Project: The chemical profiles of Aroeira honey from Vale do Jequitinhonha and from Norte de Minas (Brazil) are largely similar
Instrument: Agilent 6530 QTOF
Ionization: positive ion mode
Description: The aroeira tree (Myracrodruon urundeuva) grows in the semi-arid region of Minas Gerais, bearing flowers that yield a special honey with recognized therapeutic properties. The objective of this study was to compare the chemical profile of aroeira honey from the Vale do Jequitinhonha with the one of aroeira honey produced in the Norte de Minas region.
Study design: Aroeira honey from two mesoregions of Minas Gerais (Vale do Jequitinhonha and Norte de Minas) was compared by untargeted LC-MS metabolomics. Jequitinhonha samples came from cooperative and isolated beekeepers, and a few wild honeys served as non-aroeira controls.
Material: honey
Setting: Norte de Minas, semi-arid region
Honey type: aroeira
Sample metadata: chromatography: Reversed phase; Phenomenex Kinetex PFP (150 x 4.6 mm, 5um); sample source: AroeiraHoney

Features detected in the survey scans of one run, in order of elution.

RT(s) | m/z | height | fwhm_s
452 | 328.136 | 1.1e3 | 10
453 | 373.183 | 4.3e3 | 4
453 | 121.029 | 2.4e3 | 35
453 | 109.944 | 1.2e3 | 3
453 | 311.137 | 1.2e3 | 3
453 | 108.081 | 1.2e3 | 18
453 | 292.115 | 1.1e3 | 6
453 | 152.983 | 1.1e3 | 7
453 | 329.172 | 1.8e3 | 24
453 | 170.997 | 1.4e3 | 17
453 | 109.100 | 1.0e3 | 8
454 | 165.055 | 2.1e3 | 4
454 | 216.979 | 1.4e3 | 31
454 | 176.071 | 1.2e3 | 15
454 | 127.039 | 2.3e3 | 25
454 | 281.104 | 1.9e3 | 4
454 | 502.191 | 1.6e3 | 8
454 | 545.125 | 1.4e3 | 3
454 | 327.108 | 1.4e3 | 2
454 | 351.081 | 1.2e3 | 11
455 | 109.066 | 1.4e3 | 14
455 | 136.076 | 4.5e3 | 4
455 | 110.976 | 2.8e3 | 19
455 | 126.968 | 1.3e3 | 9
455 | 391.202 | 1.3e3 | 3
455 | 365.138 | 1.0e3 | 4
456 | 140.957 | 1.2e3 | 15
457 | 202.085 | 1.7e3 | 4
457 | 127.037 | 1.7e3 | 4
457 | 441.801 | 1.4e3 | 11
457 | 154.975 | 9.9e2 | 9
458 | 244.943 | 1.7e3 | 3
458 | 285.150 | 1.6e3 | 4
458 | 129.103 | 1.3e3 | 5
458 | 137.962 | 1.1e3 | 6
458 | 134.097 | 4.0e3 | 5
458 | 152.981 | 1.4e3 | 11
458 | 303.170 | 1.2e3 | 4
459 | 291.136 | 3.0e3 | 6
459 | 298.098 | 1.5e3 | 4
459 | 193.931 | 1.2e3 | 7
459 | 216.125 | 9.8e2 | 6
459 | 291.134 | 3.4e3 | 4
460 | 398.182 | 1.9e3 | 5
461 | 342.145 | 4.3e3 | 11
461 | 334.126 | 1.6e3 | 8
461 | 122.970 | 1.2e3 | 10
461 | 190.090 | 1.8e3 | 5
461 | 150.090 | 1.4e3 | 5
461 | 400.197 | 1.2e3 | 6
461 | 382.144 | 1.1e3 | 4
462 | 281.136 | 2.3e3 | 7
462 | 402.114 | 1.4e3 | 7
462 | 148.076 | 1.0e3 | 7
462 | 312.144 | 3.0e3 | 12
462 | 162.091 | 1.5e3 | 5
463 | 153.138 | 3.0e3 | 45
463 | 389.179 | 2.2e3 | 7
463 | 150.092 | 1.7e3 | 7
463 | 264.123 | 1.3e3 | 12
463 | 381.143 | 3.5e3 | 35
463 | 461.158 | 1.2e3 | 3
463 | 136.111 | 1.1e3 | 5
463 | 303.143 | 1.0e3 | 9
464 | 179.071 | 4.4e3 | 9
464 | 196.098 | 2.1e3 | 10
464 | 323.135 | 1.5e3 | 4
464 | 275.106 | 1.5e3 | 4
465 | 100.933 | 1.9e3 | 75
466 | 149.059 | 1.7e3 | 6
466 | 323.129 | 1.4e3 | 3
466 | 128.143 | 1.4e3 | 3
466 | 402.110 | 1.2e3 | 3
466 | 309.098 | 3.5e3 | 6
466 | 146.059 | 2.0e3 | 6
466 | 170.994 | 1.1e3 | 5
467 | 290.141 | 1.6e3 | 4
467 | 167.033 | 1.2e3 | 36
467 | 122.055 | 1.1e3 | 5
467 | 152.979 | 1.0e3 | 4
468 | 146.061 | 2.1e3 | 7
468 | 320.186 | 1.6e3 | 8
468 | 441.802 | 1.4e3 | 30
468 | 234.147 | 1.3e3 | 7
468 | 367.149 | 1.3e3 | 6
468 | 299.105 | 1.0e3 | 7
468 | 247.109 | 3.8e3 | 6
468 | 217.106 | 1.7e3 | 11
468 | 165.055 | 1.2e3 | 10
468 | 123.117 | 1.0e3 | 10
468 | 277.099 | 1.0e3 | 3
468 | 154.976 | 9.9e2 | 19
469 | 279.161 | 1.3e3 | 7
469 | 368.103 | 1.0e3 | 7
470 | 275.111 | 2.4e3 | 13
470 | 201.103 | 1.4e3 | 4
470 | 196.099 | 1.2e3 | 6
470 | 121.101 | 1.0e3 | 13
470 | 265.023 | 1.4e3 | 12
470 | 211.150 | 1.3e3 | 5
471 | 110.073 | 1.1e3 | 5
471 | 158.061 | 2.8e3 | 5
471 | 138.964 | 1.5e3 | 23
471 | 170.996 | 1.5e3 | 20
471 | 257.094 | 1.3e3 | 6
471 | 320.127 | 1.1e3 | 5
472 | 175.087 | 1.7e3 | 5
472 | 323.108 | 1.0e3 | 5
472 | 289.094 | 1.6e3 | 6
472 | 351.080 | 1.4e3 | 28
472 | 144.101 | 1.0e3 | 7
473 | 363.117 | 1.2e3 | 21
473 | 119.068 | 1.2e3 | 5
474 | 338.146 | 1.6e3 | 5
474 | 279.159 | 1.6e3 | 23
474 | 140.961 | 1.0e3 | 3
474 | 126.949 | 9.8e2 | 23
475 | 192.100 | 1.2e3 | 4
475 | 943.995 | 1.1e3 | 7
475 | 146.060 | 2.5e3 | 4
475 | 111.044 | 1.4e3 | 11
475 | 175.084 | 1.1e3 | 4
476 | 231.120 | 2.3e3 | 13
476 | 225.112 | 1.8e3 | 4
476 | 137.965 | 1.4e3 | 22
476 | 122.966 | 1.2e3 | 6
476 | 343.133 | 1.0e3 | 4
476 | 223.097 | 9.9e2 | 4
477 | 391.209 | 1.1e3 | 12
477 | 371.168 | 3.9e3 | 3
477 | 387.161 | 3.0e3 | 4
477 | 328.139 | 2.6e3 | 7
477 | 479.167 | 1.9e3 | 3
478 | 240.061 | 4.5e3 | 5
478 | 108.057 | 4.4e3 | 4
478 | 107.050 | 3.2e3 | 5
478 | 149.058 | 3.1e3 | 6
478 | 119.049 | 2.3e3 | 5
478 | 117.058 | 2.3e3 | 3
478 | 359.123 | 2.1e3 | 3
478 | 218.078 | 2.0e3 | 5
478 | 236.127 | 1.5e3 | 5
478 | 151.133 | 1.5e3 | 4
478 | 123.116 | 1.2e3 | 10
478 | 104.057 | 1.1e3 | 3
478 | 501.159 | 4.3e3 | 4
478 | 120.057 | 3.8e3 | 4
478 | 365.106 | 1.7e3 | 12
478 | 147.044 | 1.4e3 | 4
478 | 149.083 | 1.3e3 | 3
478 | 391.205 | 1.2e3 | 8
478 | 280.050 | 1.1e3 | 4
478 | 285.991 | 1.0e3 | 4
479 | 360.106 | 3.8e3 | 7
479 | 234.045 | 3.3e3 | 4
479 | 229.097 | 1.4e3 | 5
479 | 305.151 | 2.6e3 | 5
479 | 112.956 | 1.8e3 | 44
479 | 129.103 | 1.5e3 | 4
479 | 143.034 | 1.0e3 | 7
479 | 499.191 | 9.8e2 | 7
480 | 323.160 | 4.4e3 | 5
480 | 289.089 | 1.5e3 | 14
480 | 128.144 | 1.2e3 | 34
480 | 389.133 | 1.1e3 | 7
480 | 225.109 | 2.1e3 | 16
480 | 296.150 | 2.0e3 | 11
480 | 244.098 | 1.0e3 | 7
481 | 310.129 | 2.1e3 | 10
481 | 265.022 | 1.8e3 | 4
481 | 232.132 | 2.9e3 | 11
481 | 314.161 | 1.8e3 | 12
481 | 408.164 | 1.5e3 | 8
482 | 229.101 | 1.1e3 | 7
482 | 319.129 | 4.6e3 | 19
482 | 228.103 | 2.0e3 | 5
482 | 281.103 | 1.4e3 | 4
482 | 109.029 | 1.3e3 | 5
482 | 194.118 | 1.2e3 | 11
482 | 331.135 | 1.1e3 | 8
482 | 302.196 | 1.0e3 | 5
483 | 309.097 | 4.5e3 | 7
483 | 165.054 | 1.8e3 | 3
483 | 127.074 | 1.1e3 | 17
483 | 383.077 | 1.1e3 | 7
483 | 419.315 | 9.9e2 | 19
483 | 114.092 | 3.5e3 | 25
484 | 241.944 | 2.6e3 | 370
484 | 105.035 | 1.4e3 | 4
484 | 261.045 | 1.2e3 | 14
484 | 192.101 | 4.4e3 | 5
484 | 121.029 | 2.7e3 | 34
484 | 297.240 | 2.1e3 | 13
484 | 149.061 | 2.0e3 | 4
484 | 315.157 | 1.9e3 | 19
484 | 258.078 | 1.6e3 | 4
484 | 279.162 | 1.4e3 | 4
485 | 338.146 | 1.6e3 | 12
485 | 122.969 | 1.3e3 | 31
485 | 132.081 | 3.2e3 | 5
485 | 295.122 | 1.6e3 | 4
485 | 238.109 | 1.2e3 | 6
485 | 943.990 | 1.1e3 | 8
486 | 178.086 | 3.0e3 | 4
486 | 227.125 | 2.4e3 | 6
486 | 104.050 | 1.6e3 | 6
486 | 303.140 | 1.2e3 | 10
487 | 227.123 | 2.6e3 | 6
487 | 329.172 | 1.9e3 | 11
487 | 141.958 | 1.6e3 | 12
487 | 422.325 | 9.8e2 | 8
487 | 382.149 | 9.9e2 | 21
488 | 242.093 | 4.1e3 | 3
488 | 243.091 | 1.3e3 | 3
488 | 233.134 | 1.3e3 | 7
488 | 138.060 | 1.2e3 | 2
488 | 123.099 | 1.1e3 | 14
488 | 393.298 | 1.8e3 | 78
488 | 223.063 | 1.2e3 | 6
489 | 253.099 | 1.0e3 | 6
489 | 320.186 | 3.2e3 | 4
489 | 135.081 | 3.2e3 | 5
489 | 530.207 | 1.3e3 | 10
489 | 273.125 | 1.3e3 | 4
489 | 356.137 | 1.1e3 | 5
490 | 257.092 | 3.4e3 | 5
490 | 266.139 | 3.1e3 | 3
490 | 204.064 | 1.7e3 | 4
490 | 150.128 | 1.6e3 | 5
490 | 158.059 | 1.3e3 | 10
490 | 356.131 | 1.3e3 | 4
490 | 100.957 | 2.2e3 | 53
491 | 327.135 | 4.5e3 | 5
491 | 408.165 | 1.5e3 | 17
491 | 279.159 | 1.5e3 | 22
491 | 281.104 | 1.2e3 | 5
491 | 207.032 | 1.0e3 | 33
491 | 149.059 | 1.6e3 | 4
492 | 186.149 | 1.4e3 | 47
492 | 158.997 | 1.2e3 | 5
492 | 398.184 | 1.1e3 | 6
492 | 111.093 | 1.0e3 | 4
492 | 323.111 | 1.7e3 | 3
492 | 565.275 | 1.1e3 | 3
492 | 144.101 | 1.0e3 | 11
493 | 451.171 | 2.2e3 | 5
493 | 353.302 | 1.1e3 | 16
493 | 167.108 | 1.0e3 | 10
493 | 347.120 | 1.7e3 | 5
493 | 289.090 | 1.0e3 | 12
493 | 173.071 | 1.0e3 | 4
494 | 108.081 | 1.3e3 | 8
494 | 347.085 | 1.1e3 | 3
494 | 121.100 | 9.9e2 | 8
494 | 218.067 | 2.4e3 | 7
494 | 227.126 | 2.2e3 | 3
494 | 351.079 | 1.2e3 | 9
494 | 313.122 | 1.2e3 | 12
495 | 140.957 | 1.7e3 | 6
495 | 216.980 | 1.1e3 | 12
495 | 303.136 | 4.1e3 | 7
495 | 238.097 | 1.2e3 | 4
495 | 334.112 | 1.1e3 | 17
496 | 276.123 | 2.6e3 | 8
496 | 217.106 | 1.2e3 | 15
496 | 332.119 | 2.3e3 | 6
496 | 323.219 | 1.2e3 | 4
496 | 259.077 | 1.2e3 | 4
496 | 118.066 | 1.1e3 | 7
496 | 205.096 | 1.0e3 | 5
497 | 146.060 | 4.5e3 | 5
497 | 321.145 | 3.9e3 | 7
497 | 132.081 | 1.7e3 | 9
497 | 411.113 | 1.6e3 | 6
497 | 156.080 | 1.3e3 | 14
497 | 211.086 | 1.0e3 | 4
497 | 213.063 | 1.0e3 | 4
497 | 165.064 | 1.0e3 | 3
497 | 317.186 | 2.4e3 | 4
497 | 152.981 | 1.4e3 | 32
497 | 287.107 | 1.2e3 | 12
498 | 306.153 | 2.8e3 | 9
498 | 290.112 | 2.3e3 | 5
498 | 135.043 | 1.8e3 | 6
498 | 398.181 | 1.3e3 | 6
498 | 152.904 | 1.6e3 | 4
498 | 158.153 | 1.0e3 | 7
499 | 265.023 | 1.7e3 | 31
499 | 410.134 | 2.2e3 | 3
499 | 249.125 | 1.0e3 | 6
500 | 137.963 | 1.4e3 | 5
500 | 107.050 | 1.2e3 | 3
500 | 277.120 | 1.0e3 | 4
500 | 145.086 | 1.0e3 | 11
500 | 201.122 | 1.0e3 | 4
501 | 174.077 | 1.3e3 | 7
501 | 208.108 | 1.2e3 | 4
501 | 303.139 | 1.9e3 | 4
502 | 360.106 | 1.8e3 | 6
502 | 274.107 | 1.8e3 | 4
502 | 140.957 | 1.1e3 | 12
502 | 405.164 | 1.0e3 | 10
502 | 232.133 | 4.2e3 | 21
502 | 304.131 | 2.7e3 | 5
503 | 267.120 | 1.9e3 | 5
503 | 156.076 | 1.3e3 | 5
503 | 441.801 | 1.2e3 | 26
503 | 301.191 | 1.2e3 | 4
503 | 179.072 | 1.0e3 | 9
504 | 161.060 | 1.5e3 | 16
504 | 463.173 | 1.3e3 | 6
504 | 315.156 | 1.1e3 | 10
504 | 167.033 | 1.1e3 | 20
504 | 319.131 | 1.8e3 | 4
505 | 355.187 | 3.3e3 | 4
505 | 279.135 | 2.7e3 | 8
505 | 185.108 | 1.9e3 | 12
505 | 107.087 | 1.2e3 | 3
506 | 153.138 | 1.3e3 | 20
506 | 231.122 | 1.1e3 | 9
506 | 120.044 | 1.1e3 | 5
506 | 283.175 | 2.4e3 | 6
506 | 400.151 | 1.4e3 | 4
506 | 123.116 | 1.1e3 | 12
507 | 105.070 | 3.4e3 | 5
507 | 135.045 | 1.6e3 | 5
507 | 361.146 | 1.1e3 | 5
507 | 194.115 | 1.1e3 | 4
507 | 499.146 | 3.6e3 | 5
507 | 120.907 | 1.1e3 | 8
508 | 499.141 | 2.6e3 | 4
508 | 123.080 | 1.1e3 | 7
508 | 225.111 | 2.4e3 | 7
508 | 507.267 | 1.8e3 | 5
509 | 137.060 | 2.0e3 | 6
509 | 333.147 | 1.1e3 | 3
509 | 116.071 | 1.5e3 | 5
509 | 127.074 | 1.4e3 | 9
510 | 217.105 | 1.4e3 | 17
510 | 102.998 | 1.1e3 | 5
510 | 287.109 | 1.5e3 | 8
510 | 337.138 | 1.5e3 | 9
510 | 241.101 | 1.2e3 | 3
510 | 439.151 | 1.1e3 | 2
510 | 294.135 | 1.0e3 | 3
511 | 229.098 | 2.2e3 | 7
511 | 108.080 | 1.2e3 | 15
511 | 310.128 | 1.0e3 | 8
511 | 127.039 | 1.4e3 | 25
511 | 136.112 | 1.1e3 | 11
512 | 325.118 | 4.6e3 | 4
512 | 216.980 | 1.4e3 | 9
512 | 303.142 | 1.2e3 | 14
512 | 171.057 | 2.0e3 | 3
512 | 128.050 | 1.4e3 | 5
512 | 365.107 | 9.9e2 | 4
513 | 245.099 | 1.6e3 | 5
513 | 275.049 | 2.0e3 | 5
513 | 329.173 | 1.3e3 | 12
513 | 214.087 | 1.2e3 | 4
514 | 135.080 | 1.3e3 | 10
514 | 162.111 | 1.0e3 | 12
515 | 265.027 | 1.5e3 | 2
515 | 145.123 | 1.1e3 | 3
515 | 161.107 | 3.0e3 | 5
515 | 127.051 | 2.0e3 | 5
515 | 161.077 | 1.3e3 | 5
515 | 297.032 | 1.3e3 | 10
515 | 191.127 | 1.3e3 | 4
515 | 170.996 | 1.3e3 | 40
515 | 551.228 | 1.2e3 | 3
515 | 538.152 | 1.0e3 | 6
516 | 447.135 | 2.5e3 | 4
516 | 375.156 | 2.0e3 | 5
516 | 116.057 | 2.0e3 | 4
516 | 127.056 | 1.8e3 | 5
516 | 387.156 | 1.4e3 | 6
516 | 126.968 | 1.3e3 | 16
516 | 341.022 | 1.2e3 | 4
516 | 376.102 | 1.2e3 | 9
516 | 469.117 | 1.2e3 | 3
516 | 294.993 | 1.1e3 | 4
516 | 289.049 | 1.1e3 | 5
516 | 349.097 | 9.8e2 | 4
516 | 275.050 | 2.1e3 | 8
516 | 425.142 | 2.0e3 | 4
516 | 157.077 | 1.3e3 | 6
516 | 435.175 | 1.0e3 | 5
517 | 465.187 | 1.8e3 | 4
517 | 103.054 | 1.6e3 | 7
517 | 200.166 | 1.3e3 | 2
517 | 329.174 | 1.1e3 | 3
517 | 315.149 | 1.1e3 | 4
517 | 399.130 | 1.0e3 | 6
517 | 109.075 | 1.0e3 | 12
518 | 365.134 | 1.2e3 | 6
518 | 353.121 | 3.5e3 | 5
518 | 533.217 | 1.5e3 | 6
518 | 244.095 | 1.2e3 | 3
518 | 200.164 | 1.0e3 | 3
